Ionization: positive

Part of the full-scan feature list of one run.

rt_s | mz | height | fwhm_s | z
245 | 623.763 | 4.6e4 | 2 | -
245 | 529.820 | 4.2e4 | 2 | 3
245 | 635.371 | 4.0e4 | 3 | 1
245 | 527.514 | 4.0e4 | 2 | -
245 | 617.961 | 3.9e4 | 3 | -
245 | 618.962 | 3.7e4 | 2 | 1
245 | 517.985 | 3.7e4 | 2 | -
245 | 522.481 | 3.3e4 | 2 | -
245 | 627.765 | 3.2e4 | 2 | 1
245 | 624.966 | 3.1e4 | 2 | -
245 | 623.962 | 2.8e4 | 1 | -
245 | 776.705 | 2.5e4 | 2 | -
245 | 632.368 | 6.5e4 | 2 | 1
245 | 784.721 | 6.0e4 | 2 | -
245 | 521.649 | 5.1e4 | 2 | 3
245 | 632.569 | 4.9e4 | 2 | -
245 | 632.167 | 4.7e4 | 2 | 1
245 | 621.189 | 4.5e4 | 3 | -
245 | 525.327 | 4.2e4 | 1 | -
245 | 522.650 | 4.2e4 | 2 | -
245 | 634.572 | 4.1e4 | 2 | -
245 | 520.659 | 3.2e4 | 2 | -
245 | 526.146 | 3.1e4 | 2 | -
245 | 787.209 | 3.0e4 | 2 | -
245 | 631.966 | 2.5e4 | 2 | -
245 | 642.775 | 2.4e4 | 2 | -
245 | 530.806 | 1.9e4 | 1 | -
246 | 532.831 | 6.5e4 | 2 | 3
246 | 635.790 | 6.5e4 | 2 | -
246 | 795.724 | 6.2e4 | 2 | -
246 | 535.016 | 6.1e4 | 2 | -
246 | 629.994 | 5.5e4 | 2 | -
246 | 529.982 | 5.2e4 | 2 | -
246 | 641.176 | 5.2e4 | 2 | -
246 | 794.987 | 5.1e4 | 2 | -
246 | 537.156 | 5.0e4 | 2 | 3
246 | 635.988 | 4.9e4 | 2 | -
246 | 635.572 | 4.5e4 | 2 | -
246 | 536.001 | 4.5e4 | 2 | -
246 | 534.674 | 4.3e4 | 1 | -
246 | 643.174 | 4.0e4 | 2 | 1
246 | 536.162 | 3.9e4 | 2 | -
246 | 795.475 | 3.8e4 | 2 | -
246 | 648.602 | 3.4e4 | 2 | -
246 | 640.773 | 3.0e4 | 1 | -
246 | 798.468 | 2.9e4 | 2 | -
246 | 632.769 | 2.9e4 | 2 | -
246 | 633.770 | 2.9e4 | 2 | -
246 | 796.965 | 2.7e4 | 1 | -
246 | 788.986 | 2.6e4 | 2 | -
246 | 649.397 | 6.4e4 | 2 | -
246 | 542.348 | 6.4e4 | 2 | -
246 | 644.593 | 5.6e4 | 2 | -
246 | 537.317 | 5.3e4 | 2 | -
246 | 643.803 | 5.3e4 | 1 | -
246 | 533.663 | 5.1e4 | 2 | -
246 | 640.975 | 5.1e4 | 2 | 1
246 | 534.845 | 5.1e4 | 2 | -
246 | 641.373 | 4.9e4 | 2 | 1
246 | 542.023 | 4.9e4 | 2 | 2
246 | 540.995 | 4.8e4 | 2 | -
246 | 653.186 | 4.6e4 | 2 | -
246 | 645.579 | 4.4e4 | 2 | -
246 | 539.519 | 4.2e4 | 1 | -
246 | 806.477 | 3.8e4 | 1 | -
246 | 540.815 | 3.5e4 | 2 | -
246 | 651.982 | 3.4e4 | 2 | -
246 | 539.672 | 3.4e4 | 2 | -
246 | 651.782 | 3.2e4 | 1 | -
246 | 641.576 | 3.1e4 | 2 | -
246 | 645.375 | 3.1e4 | 2 | -
246 | 651.384 | 3.0e4 | 2 | -
246 | 539.172 | 3.0e4 | 2 | -
246 | 809.472 | 2.9e4 | 1 | -
246 | 540.501 | 2.9e4 | 1 | -
246 | 554.322 | 2.7e4 | 2 | -
246 | 652.981 | 2.7e4 | 2 | -
246 | 547.819 | 2.6e4 | 2 | -
246 | 800.245 | 2.2e4 | 1 | -
246 | 551.823 | 6.1e4 | 2 | 2
246 | 652.610 | 6.0e4 | 1 | -
246 | 649.982 | 5.7e4 | 2 | -
246 | 658.790 | 5.4e4 | 2 | -
246 | 539.996 | 5.3e4 | 2 | 3
246 | 551.506 | 5.2e4 | 1 | -
246 | 817.002 | 5.1e4 | 2 | -
246 | 541.167 | 5.1e4 | 2 | -
246 | 542.674 | 4.8e4 | 2 | -
246 | 656.411 | 4.7e4 | 1 | -
246 | 638.796 | 4.6e4 | 1 | -
246 | 649.780 | 4.6e4 | 2 | -
246 | 650.177 | 4.3e4 | 2 | -
246 | 544.495 | 4.0e4 | 2 | -
246 | 817.489 | 3.8e4 | 2 | -
246 | 658.385 | 3.6e4 | 2 | 1
246 | 546.526 | 3.3e4 | 2 | 2
246 | 820.482 | 3.3e4 | 2 | -
246 | 810.992 | 3.3e4 | 2 | 2
246 | 660.590 | 3.2e4 | 2 | -
246 | 642.576 | 3.2e4 | 2 | -
246 | 545.316 | 2.9e4 | 2 | -
246 | 649.579 | 2.6e4 | 1 | -
246 | 541.814 | 2.1e4 | 1 | -
247 | 552.001 | 6.2e4 | 2 | -
247 | 662.390 | 5.8e4 | 2 | -
247 | 558.840 | 5.7e4 | 2 | 3
247 | 826.013 | 5.6e4 | 2 | -
247 | 662.194 | 5.6e4 | 2 | -
247 | 658.586 | 5.3e4 | 2 | -
247 | 658.987 | 5.1e4 | 2 | 1
247 | 548.166 | 4.9e4 | 2 | -
247 | 647.605 | 4.5e4 | 3 | -
247 | 549.349 | 4.1e4 | 2 | 2
247 | 642.191 | 4.0e4 | 1 | -
247 | 547.170 | 3.5e4 | 2 | -
247 | 659.187 | 3.4e4 | 1 | -
247 | 561.828 | 3.3e4 | 2 | -
247 | 663.592 | 3.2e4 | 2 | -
247 | 555.319 | 2.7e4 | 2 | -
247 | 667.392 | 6.4e4 | 2 | 1
247 | 670.017 | 6.4e4 | 2 | -
247 | 554.027 | 6.3e4 | 2 | -
247 | 827.256 | 6.0e4 | 2 | 2
247 | 837.021 | 5.8e4 | 2 | 2
247 | 667.011 | 5.4e4 | 2 | -
247 | 828.747 | 4.9e4 | 2 | -
247 | 667.794 | 4.6e4 | 3 | -
247 | 674.025 | 4.5e4 | 2 | -
247 | 663.391 | 4.4e4 | 2 | -
247 | 566.327 | 4.2e4 | 2 | -
247 | 665.216 | 4.2e4 | 2 | -
247 | 661.990 | 4.1e4 | 2 | -
247 | 669.592 | 4.1e4 | 2 | -
247 | 679.400 | 4.1e4 | 3 | -
247 | 663.191 | 4.0e4 | 1 | -
247 | 683.819 | 3.9e4 | 1 | -
247 | 667.191 | 3.9e4 | 1 | -
247 | 670.795 | 3.8e4 | 2 | -
247 | 668.994 | 3.8e4 | 2 | -
247 | 828.497 | 3.7e4 | 2 | 2
247 | 562.828 | 3.7e4 | 1 | 2
247 | 662.991 | 3.6e4 | 2 | -
247 | 662.590 | 3.3e4 | 1 | -
247 | 671.394 | 3.1e4 | 2 | -
247 | 560.827 | 2.6e4 | 2 | -
247 | 556.323 | 2.6e4 | 2 | -
247 | 556.028 | 2.2e4 | 1 | -
247 | 562.348 | 6.5e4 | 2 | -
247 | 676.398 | 6.3e4 | 2 | 1
247 | 838.263 | 6.2e4 | 2 | 2
247 | 561.350 | 6.0e4 | 3 | 3
247 | 570.333 | 5.8e4 | 3 | -
247 | 561.533 | 5.8e4 | 2 | -
247 | 670.217 | 5.6e4 | 1 | -
247 | 560.176 | 4.7e4 | 2 | -
247 | 676.595 | 4.6e4 | 2 | -
247 | 676.196 | 4.4e4 | 2 | -
247 | 678.598 | 4.0e4 | 2 | -
247 | 682.830 | 4.0e4 | 2 | -
247 | 668.794 | 3.9e4 | 1 | -
247 | 839.753 | 3.8e4 | 2 | -
247 | 672.195 | 3.4e4 | 1 | -
248 | 848.033 | 5.8e4 | 2 | 2
248 | 569.186 | 5.7e4 | 2 | -
248 | 849.267 | 5.5e4 | 2 | 2
248 | 568.537 | 4.9e4 | 2 | 2
248 | 860.271 | 4.5e4 | 2 | 2
248 | 685.203 | 4.5e4 | 2 | -
248 | 680.000 | 4.5e4 | 2 | -
248 | 850.757 | 4.5e4 | 2 | -
248 | 568.332 | 3.9e4 | 2 | -
248 | 679.601 | 3.8e4 | 2 | -
248 | 688.604 | 3.8e4 | 2 | -
248 | 577.337 | 3.8e4 | 2 | -
248 | 560.343 | 3.7e4 | 2 | -
248 | 567.331 | 3.5e4 | 2 | -
248 | 582.695 | 3.3e4 | 2 | -
248 | 685.000 | 3.3e4 | 2 | -
248 | 676.797 | 3.0e4 | 1 | -
248 | 677.799 | 3.0e4 | 2 | -
248 | 684.800 | 2.8e4 | 1 | -
248 | 687.201 | 2.5e4 | 1 | -
248 | 583.197 | 5.9e4 | 2 | 2
248 | 573.833 | 5.6e4 | 2 | 2
248 | 687.630 | 4.9e4 | 2 | -
248 | 859.038 | 4.7e4 | 2 | 2
248 | 694.007 | 4.7e4 | 2 | 1
248 | 687.829 | 4.4e4 | 2 | -
248 | 590.195 | 4.2e4 | 2 | -
248 | 685.400 | 4.2e4 | 2 | -
248 | 691.634 | 3.9e4 | 2 | -
248 | 578.337 | 3.6e4 | 2 | -
248 | 693.806 | 3.6e4 | 1 | -
248 | 694.206 | 3.5e4 | 2 | -
248 | 243.149 | 3.3e4 | 4 | -
248 | 686.402 | 3.3e4 | 2 | -
248 | 688.819 | 3.3e4 | 2 | -
248 | 861.766 | 3.3e4 | 1 | -
248 | 686.601 | 2.2e4 | 2 | -
248 | 870.544 | 6.5e4 | 2 | -
248 | 587.546 | 6.1e4 | 2 | -
248 | 696.430 | 5.5e4 | 3 | -
248 | 583.368 | 5.3e4 | 2 | -
248 | 584.840 | 5.2e4 | 2 | 2
248 | 582.339 | 5.1e4 | 2 | -
248 | 588.520 | 4.6e4 | 2 | -
248 | 701.433 | 4.4e4 | 1 | -
248 | 583.841 | 4.2e4 | 2 | -
248 | 705.237 | 4.2e4 | 2 | -
248 | 697.414 | 4.2e4 | 2 | -
248 | 709.245 | 3.9e4 | 2 | -
248 | 871.282 | 3.9e4 | 2 | 2
248 | 591.844 | 3.7e4 | 2 | -
248 | 689.401 | 3.0e4 | 2 | -
248 | 855.514 | 2.7e4 | 4 | -
248 | 592.844 | 2.7e4 | 2 | -
248 | 881.547 | 6.4e4 | 2 | -
248 | 871.534 | 6.2e4 | 2 | 2
248 | 882.537 | 5.8e4 | 2 | 2
248 | 591.052 | 5.7e4 | 2 | -
248 | 882.789 | 5.4e4 | 1 | -
248 | 588.843 | 5.3e4 | 2 | 2
248 | 592.193 | 5.2e4 | 1 | -
248 | 221.138 | 4.8e4 | 7 | -
248 | 702.228 | 4.7e4 | 2 | -
248 | 598.349 | 4.6e4 | 2 | -
248 | 702.811 | 4.3e4 | 2 | -
248 | 605.854 | 4.2e4 | 2 | -
248 | 579.360 | 3.9e4 | 2 | -
248 | 702.416 | 3.8e4 | 2 | -
248 | 711.618 | 3.7e4 | 2 | -
248 | 177.112 | 3.6e4 | 8 | -
248 | 881.043 | 3.6e4 | 2 | -
248 | 715.022 | 3.6e4 | 2 | -
248 | 711.818 | 3.5e4 | 1 | -
248 | 133.085 | 3.4e4 | 7 | -
248 | 715.421 | 3.1e4 | 2 | -
248 | 503.308 | 2.7e4 | 8 | -
249 | 717.858 | 6.5e4 | 2 | -
249 | 892.300 | 6.2e4 | 2 | 2
249 | 710.433 | 6.0e4 | 2 | -
249 | 893.544 | 5.8e4 | 2 | 2
249 | 597.202 | 5.0e4 | 2 | -
249 | 711.417 | 4.3e4 | 2 | -
249 | 723.441 | 4.2e4 | 6 | -
249 | 265.163 | 4.2e4 | 8 | -
249 | 606.852 | 3.9e4 | 1 | 2
249 | 892.053 | 3.7e4 | 2 | -
249 | 599.348 | 3.3e4 | 2 | -
249 | 593.190 | 3.3e4 | 1 | -
249 | 590.555 | 3.1e4 | 1 | -
249 | 716.023 | 2.7e4 | 1 | -
249 | 603.351 | 6.4e4 | 1 | 1
249 | 727.648 | 5.8e4 | 2 | 1
249 | 606.035 | 5.3e4 | 2 | -
249 | 603.531 | 5.1e4 | 2 | -
249 | 610.358 | 4.3e4 | 1 | -
249 | 603.057 | 3.9e4 | 2 | -
249 | 719.836 | 3.9e4 | 2 | -
249 | 904.296 | 3.8e4 | 2 | 2
249 | 604.855 | 3.5e4 | 2 | -
249 | 243.152 | 3.5e4 | 3 | -
249 | 905.051 | 3.2e4 | 1 | -
249 | 729.230 | 3.0e4 | 1 | -
249 | 309.191 | 2.8e4 | 5 | -
249 | 613.361 | 6.4e4 | 3 | -
249 | 735.462 | 6.0e4 | 2 | -
249 | 620.364 | 5.4e4 | 2 | -
249 | 616.884 | 5.4e4 | 2 | -
249 | 614.359 | 5.1e4 | 2 | 2
249 | 605.209 | 4.9e4 | 2 | -
249 | 604.202 | 4.7e4 | 2 | -
249 | 734.859 | 4.4e4 | 2 | -
249 | 619.214 | 4.3e4 | 2 | -
249 | 607.040 | 4.0e4 | 1 | -
249 | 903.060 | 3.3e4 | 2 | 2
249 | 735.660 | 3.3e4 | 1 | -
249 | 531.471 | 3.2e4 | 1 | -
249 | 612.358 | 3.2e4 | 2 | -
249 | 914.063 | 3.1e4 | 1 | 2
249 | 729.429 | 2.8e4 | 1 | -
250 | 737.256 | 6.1e4 | 2 | -
250 | 617.859 | 5.8e4 | 2 | 2
250 | 914.316 | 5.6e4 | 2 | -
250 | 613.062 | 5.6e4 | 1 | -
250 | 925.326 | 5.1e4 | 2 | 2
250 | 625.364 | 4.7e4 | 2 | -
250 | 626.367 | 4.5e4 | 3 | -
250 | 627.366 | 4.4e4 | 2 | 2
250 | 621.363 | 4.3e4 | 1 | -
250 | 915.556 | 4.2e4 | 2 | 2
250 | 619.865 | 4.0e4 | 2 | -
250 | 926.566 | 3.9e4 | 2 | -
250 | 538.609 | 3.9e4 | 2 | -
250 | 531.613 | 3.9e4 | 2 | -
250 | 614.564 | 3.6e4 | 2 | -
250 | 532.323 | 3.4e4 | 2 | -
250 | 926.318 | 3.3e4 | 1 | 2
250 | 199.125 | 3.0e4 | 6 | -
250 | 622.364 | 3.0e4 | 2 | -
250 | 535.466 | 2.9e4 | 2 | -
250 | 753.471 | 6.4e4 | 2 | -
250 | 622.725 | 6.3e4 | 2 | -
250 | 627.723 | 6.0e4 | 2 | 3
250 | 617.715 | 5.7e4 | 2 | 3
250 | 746.053 | 5.6e4 | 2 | -
250 | 630.076 | 5.6e4 | 2 | 3
250 | 620.069 | 5.5e4 | 2 | -
250 | 745.258 | 5.4e4 | 2 | -
250 | 626.720 | 5.1e4 | 2 | 2
250 | 936.580 | 4.8e4 | 2 | -
250 | 635.372 | 4.7e4 | 1 | 2
250 | 544.191 | 4.6e4 | 2 | -
250 | 754.067 | 4.5e4 | 2 | -
250 | 544.333 | 4.1e4 | 2 | -
250 | 937.569 | 3.9e4 | 2 | 2
250 | 614.719 | 3.7e4 | 3 | -
250 | 538.325 | 3.5e4 | 4 | -
250 | 628.869 | 3.4e4 | 2 | 2
250 | 538.466 | 3.3e4 | 2 | -
250 | 537.194 | 3.3e4 | 2 | -
250 | 538.052 | 3.2e4 | 2 | -
250 | 642.375 | 3.2e4 | 2 | -
250 | 767.469 | 3.1e4 | 8 | -
250 | 758.471 | 3.1e4 | 2 | -
250 | 679.414 | 2.9e4 | 4 | -
250 | 755.050 | 2.9e4 | 1 | -
250 | 629.050 | 2.7e4 | 2 | -
250 | 937.330 | 2.6e4 | 1 | 2
250 | 550.484 | 6.3e4 | 2 | -
250 | 627.571 | 5.9e4 | 2 | -
250 | 761.479 | 5.9e4 | 2 | -
250 | 634.728 | 5.9e4 | 2 | -
250 | 635.727 | 5.7e4 | 2 | 1
250 | 632.717 | 5.2e4 | 2 | 1
250 | 625.211 | 4.9e4 | 2 | 3
250 | 762.870 | 4.8e4 | 2 | -
250 | 762.269 | 4.8e4 | 2 | -
250 | 543.626 | 4.7e4 | 2 | -
250 | 549.625 | 4.6e4 | 1 | -
250 | 947.586 | 4.5e4 | 2 | 1
250 | 753.073 | 4.4e4 | 2 | -
250 | 637.402 | 4.3e4 | 2 | -
250 | 763.657 | 4.2e4 | 2 | -
250 | 632.867 | 4.2e4 | 2 | 2
250 | 948.823 | 4.2e4 | 2 | -
250 | 771.675 | 4.1e4 | 2 | -
250 | 639.872 | 3.5e4 | 2 | -
250 | 634.371 | 2.9e4 | 1 | -
250 | 560.326 | 2.8e4 | 1 | -
250 | 755.446 | 2.7e4 | 1 | -
250 | 947.834 | 2.6e4 | 2 | -
251 | 550.628 | 5.7e4 | 2 | -
251 | 637.906 | 5.5e4 | 2 | -
251 | 761.680 | 5.5e4 | 2 | -
251 | 646.398 | 5.3e4 | 2 | 3
251 | 642.235 | 5.3e4 | 2 | -
251 | 642.728 | 5.2e4 | 2 | 3
251 | 556.207 | 5.1e4 | 2 | -
251 | 549.927 | 5.1e4 | 2 | -
251 | 556.629 | 4.9e4 | 2 | -
251 | 553.624 | 4.8e4 | 2 | -
251 | 557.622 | 4.8e4 | 2 | -
251 | 646.882 | 4.5e4 | 2 | 2
251 | 553.773 | 4.0e4 | 2 | -
251 | 771.076 | 3.9e4 | 2 | -
251 | 557.478 | 3.9e4 | 2 | -
251 | 642.893 | 3.9e4 | 2 | 3
251 | 958.587 | 3.9e4 | 2 | -
251 | 770.690 | 3.8e4 | 2 | -
251 | 772.266 | 3.8e4 | 1 | -
251 | 958.341 | 3.8e4 | 2 | 2
251 | 649.738 | 3.4e4 | 2 | 2
251 | 654.884 | 3.4e4 | 2 | -
251 | 556.347 | 3.4e4 | 2 | -
251 | 763.263 | 3.0e4 | 2 | -
251 | 543.339 | 2.7e4 | 2 | -
251 | 563.065 | 6.1e4 | 2 | -
251 | 652.589 | 6.0e4 | 2 | -
251 | 770.483 | 6.0e4 | 2 | -
251 | 780.078 | 6.0e4 | 2 | -
251 | 562.351 | 5.8e4 | 3 | -
251 | 563.202 | 5.7e4 | 2 | -
251 | 780.281 | 5.6e4 | 2 | -
251 | 556.060 | 4.8e4 | 2 | -
251 | 779.289 | 4.8e4 | 2 | -
251 | 780.474 | 4.7e4 | 3 | -
251 | 562.919 | 4.4e4 | 2 | -
251 | 562.639 | 4.3e4 | 3 | -
251 | 779.095 | 4.2e4 | 2 | -
251 | 643.726 | 4.1e4 | 2 | -
251 | 656.738 | 3.9e4 | 2 | -
251 | 562.785 | 3.9e4 | 2 | -
251 | 560.622 | 3.9e4 | 2 | -
251 | 656.905 | 3.7e4 | 2 | -
251 | 563.347 | 3.7e4 | 2 | -
251 | 652.089 | 3.6e4 | 2 | -
251 | 649.880 | 3.6e4 | 2 | 2
251 | 563.912 | 3.6e4 | 2 | -
251 | 560.060 | 3.4e4 | 2 | -
